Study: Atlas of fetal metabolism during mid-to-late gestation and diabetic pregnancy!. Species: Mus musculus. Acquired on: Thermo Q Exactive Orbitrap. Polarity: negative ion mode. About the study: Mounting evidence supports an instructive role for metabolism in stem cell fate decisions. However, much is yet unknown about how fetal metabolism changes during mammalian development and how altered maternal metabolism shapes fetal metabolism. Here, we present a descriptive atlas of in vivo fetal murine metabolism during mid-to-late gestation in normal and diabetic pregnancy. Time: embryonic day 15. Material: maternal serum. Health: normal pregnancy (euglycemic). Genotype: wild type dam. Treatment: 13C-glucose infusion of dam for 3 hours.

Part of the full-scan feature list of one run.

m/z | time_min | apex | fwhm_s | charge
119.0484 | 1.82 | 3.4e5 | 19 | -
151.0383 | 1.82 | 2.9e5 | 17 | -
184.1327 | 1.82 | 2.7e5 | 17 | -
309.2055 | 1.82 | 2.4e5 | 11 | -
407.2056 | 1.82 | 2.2e5 | 17 | -
241.1433 | 1.82 | 2.1e5 | 17 | -
297.1691 | 1.82 | 2.1e5 | 28 | -
239.1388 | 1.82 | 1.7e5 | 191 | -
154.0856 | 1.82 | 1.6e5 | 28 | -
224.1279 | 1.82 | 1.5e5 | 11 | -
375.1798 | 1.86 | 3.3e5 | 17 | -
150.9467 | 1.86 | 2.9e5 | 11 | -
847.4876 | 1.86 | 2.4e5 | 11 | -
372.2163 | 1.86 | 2.2e5 | 14 | -
278.2954 | 1.86 | 2.1e5 | 20 | -
143.0696 | 1.86 | 2.0e5 | 28 | -
831.4933 | 1.86 | 1.6e5 | 14 | -
142.0981 | 1.91 | 5.9e5 | 11 | -
285.2055 | 1.91 | 5.1e5 | 14 | -
514.2817 | 1.91 | 4.7e5 | 11 | -
285.1245 | 1.91 | 3.5e5 | 8 | -
333.2055 | 1.91 | 2.8e5 | 17 | -
225.1117 | 1.91 | 2.7e5 | 19 | -
173.1166 | 1.91 | 2.6e5 | 20 | -
241.1068 | 1.91 | 2.5e5 | 17 | -
281.3153 | 1.91 | 2.4e5 | 20 | -
445.1121 | 1.91 | 2.2e5 | 8 | -
139.0747 | 1.91 | 1.8e5 | 20 | -
156.1013 | 1.91 | 1.7e5 | 17 | -
201.1116 | 1.91 | 1.7e5 | 38 | -
107.0484 | 1.91 | 1.5e5 | 14 | -
271.1179 | 1.91 | 1.1e5 | 14 | -
269.1747 | 1.96 | 5.7e5 | 11 | -
283.1902 | 1.96 | 5.6e5 | 11 | -
183.1010 | 1.96 | 4.8e5 | 25 | -
145.1216 | 1.96 | 4.7e5 | 14 | -
257.1745 | 1.96 | 4.6e5 | 14 | -
281.1744 | 1.96 | 3.9e5 | 22 | -
145.0852 | 1.96 | 3.6e5 | 8 | -
216.1227 | 1.96 | 3.5e5 | 8 | -
185.0803 | 1.96 | 3.4e5 | 17 | -
169.0854 | 1.96 | 3.3e5 | 22 | -
211.0961 | 1.96 | 3.2e5 | 14 | -
187.0960 | 1.96 | 3.1e5 | 17 | -
267.0863 | 1.96 | 2.8e5 | 8 | -
255.1589 | 1.96 | 2.7e5 | 11 | -
242.1387 | 1.96 | 2.3e5 | 17 | -
243.1224 | 1.96 | 1.8e5 | 14 | -
227.0911 | 1.96 | 1.8e5 | 22 | -
293.1753 | 1.96 | 1.8e5 | 20 | -
285.1328 | 1.96 | 1.7e5 | 28 | -
189.1117 | 1.96 | 1.7e5 | 11 | -
238.1266 | 1.96 | 1.6e5 | 23 | -
213.1117 | 1.96 | 1.6e5 | 20 | -
164.9764 | 1.96 | 1.1e5 | 14 | -
229.1068 | 1.96 | 1.1e5 | 23 | -
283.1175 | 2.00 | 4.2e5 | 17 | -
135.0608 | 2.05 | 9.2e4 | 27 | -
171.0104 | 2.10 | 1.9e5 | 21 | -
245.0378 | 2.10 | 8.9e4 | 15 | -
137.0227 | 2.10 | 6.2e4 | 27 | -
93.0324 | 2.15 | 5.4e5 | 18 | -
156.0649 | 2.15 | 5.2e5 | 51 | -
172.9975 | 2.15 | 4.2e5 | 15 | -
172.9302 | 2.15 | 4.0e5 | 27 | -
249.0868 | 2.15 | 3.4e5 | 51 | 1
165.0540 | 2.15 | 3.0e5 | 33 | -
535.1979 | 2.15 | 2.6e5 | 18 | 1
79.9553 | 2.15 | 2.0e5 | 24 | -
203.0004 | 2.15 | 1.9e5 | 14 | -
172.9961 | 2.15 | 1.8e5 | 24 | -
172.9799 | 2.15 | 1.6e5 | 18 | -
182.9369 | 2.15 | 1.3e5 | 20 | -
519.2028 | 2.15 | 1.1e5 | 21 | -
173.9892 | 2.20 | 3.9e5 | 21 | -
353.0084 | 2.20 | 3.8e5 | 18 | -
665.2984 | 2.20 | 2.2e5 | 18 | -
206.0207 | 2.20 | 1.2e5 | 21 | -
260.9887 | 2.20 | 6.6e4 | 15 | -
373.1420 | 2.20 | 4.2e4 | 12 | -
148.9796 | 2.20 | 4.0e4 | 15 | -
172.9277 | 2.24 | 1.6e5 | 30 | -
103.0747 | 2.24 | 1.4e5 | 24 | -
173.0206 | 2.24 | 1.3e5 | 24 | -
172.9753 | 2.24 | 1.2e5 | 21 | -
384.0773 | 2.24 | 1.1e5 | 27 | -
171.1122 | 2.24 | 9.6e4 | 31 | -
212.9823 | 2.24 | 5.4e4 | 24 | -
381.2266 | 2.24 | 4.5e4 | 58 | -
187.1150 | 2.24 | 4.2e4 | 49 | -
243.0220 | 2.29 | 1.4e5 | 21 | -
173.0064 | 2.29 | 1.0e5 | 15 | -
337.2004 | 2.29 | 5.4e4 | 40 | -
242.0057 | 2.29 | 3.9e4 | 31 | -
200.0372 | 2.35 | 1.1e5 | 43 | -
206.1381 | 2.35 | 9.6e4 | 46 | -
231.0859 | 2.35 | 4.1e4 | 49 | -
182.9796 | 2.35 | 3.8e4 | 25 | -
175.0958 | 2.35 | 3.7e4 | 72 | -
188.0336 | 2.40 | 1.7e5 | 49 | -
